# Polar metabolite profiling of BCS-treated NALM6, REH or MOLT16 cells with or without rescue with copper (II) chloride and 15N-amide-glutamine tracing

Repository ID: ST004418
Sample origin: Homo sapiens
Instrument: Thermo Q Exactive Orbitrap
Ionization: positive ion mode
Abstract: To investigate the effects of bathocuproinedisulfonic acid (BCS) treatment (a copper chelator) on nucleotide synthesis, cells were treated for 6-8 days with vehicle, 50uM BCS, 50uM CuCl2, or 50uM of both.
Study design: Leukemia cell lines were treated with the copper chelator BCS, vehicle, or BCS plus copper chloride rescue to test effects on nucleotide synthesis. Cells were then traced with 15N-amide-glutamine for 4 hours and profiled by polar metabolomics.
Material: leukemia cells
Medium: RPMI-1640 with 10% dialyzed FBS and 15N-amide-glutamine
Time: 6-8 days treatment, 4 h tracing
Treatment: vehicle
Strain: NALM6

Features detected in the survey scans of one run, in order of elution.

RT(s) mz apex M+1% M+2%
436 325.062 8.0e4 - -
436 297.068 7.6e4 - -
436 200.056 7.4e4 - -
436 259.104 7.1e4 - -
436 201.124 6.9e4 - -
437 75.076 6.0e5 - -
437 187.108 5.2e5 - -
437 241.154 4.8e5 14 -
437 121.081 4.1e5 - -
437 217.118 3.4e5 - -
437 184.061 3.4e5 - -
437 245.076 3.1e5 - -
437 289.102 2.9e5 - -
437 303.081 2.9e5 - -
437 88.112 2.5e5 - -
437 201.051 1.9e5 - -
437 174.076 1.8e5 - -
437 160.133 1.8e5 - -
437 242.066 1.8e5 - -
437 287.086 1.8e5 - -
437 273.071 1.8e5 - -
437 227.066 1.6e5 - -
437 199.072 1.4e5 - -
437 373.122 1.4e5 - -
437 213.087 1.4e5 - -
437 128.071 1.2e5 - -
437 636.038 1.1e5 - -
437 194.048 1.0e5 - -
437 205.082 9.7e4 - -
437 241.081 9.4e4 - -
437 363.138 8.5e4 - -
437 149.082 8.5e4 - -
437 315.081 8.1e4 - -
437 236.998 7.9e4 - -
437 501.389 7.9e4 - -
437 181.061 7.5e4 - -
437 288.070 7.4e4 - -
437 135.102 6.2e4 - -
438 538.005 4.4e5 26 -
438 328.062 3.6e5 - -
438 258.060 2.9e5 - -
438 421.144 2.6e5 - -
438 434.127 2.4e5 - -
438 233.065 1.7e5 - -
438 248.112 1.3e5 - -
438 387.102 1.3e5 - -
438 186.040 1.1e5 - -
438 121.088 9.7e4 - -
438 283.078 9.4e4 - -
438 542.961 6.2e4 - -
440 229.081 6.2e5 - -
440 272.076 4.3e5 - -
440 278.099 2.1e5 25 -
440 244.093 1.4e5 - -
440 347.095 1.2e5 - -
440 388.086 7.6e4 - -
440 137.035 7.5e4 - -
440 149.071 6.7e4 - -
440 308.096 6.7e4 - -
440 379.003 6.6e4 - -
440 327.157 6.5e4 - -
441 118.077 1.3e5 - -
441 320.077 1.1e5 - -
441 307.112 9.5e4 - -
441 404.117 8.7e4 - -
441 116.056 7.0e4 - -
443 457.111 1.1e5 - -
443 130.123 1.1e5 - -
443 116.103 1.0e5 - -
443 391.097 1.0e5 - -
443 359.253 9.8e4 - -
443 410.070 8.4e4 - -
443 116.085 7.5e4 - -
443 632.966 7.4e4 - -
443 155.011 6.8e4 - -
444 384.151 5.4e5 - -
444 173.056 5.0e5 - -
444 319.064 4.3e5 - -
444 352.320 7.4e4 - -
444 100.076 6.9e4 - -
444 286.054 6.4e4 - -
446 322.075 5.8e5 12 -
446 174.998 1.8e5 - -
446 485.070 1.8e5 - -
446 194.103 1.7e5 - -
446 341.046 1.6e5 - -
446 189.124 1.6e5 - -
446 463.088 1.3e5 - -
446 138.092 9.4e4 - -
446 442.098 9.1e4 - -
446 219.174 6.1e4 - -
447 192.087 5.4e5 - -
447 228.050 2.8e5 - -
447 202.180 8.5e4 - -
449 289.071 3.3e5 - -
449 263.064 2.1e5 - -
449 149.044 1.6e5 - -
449 499.067 1.6e5 - -
449 390.119 1.4e5 - -
449 349.037 8.3e4 - -
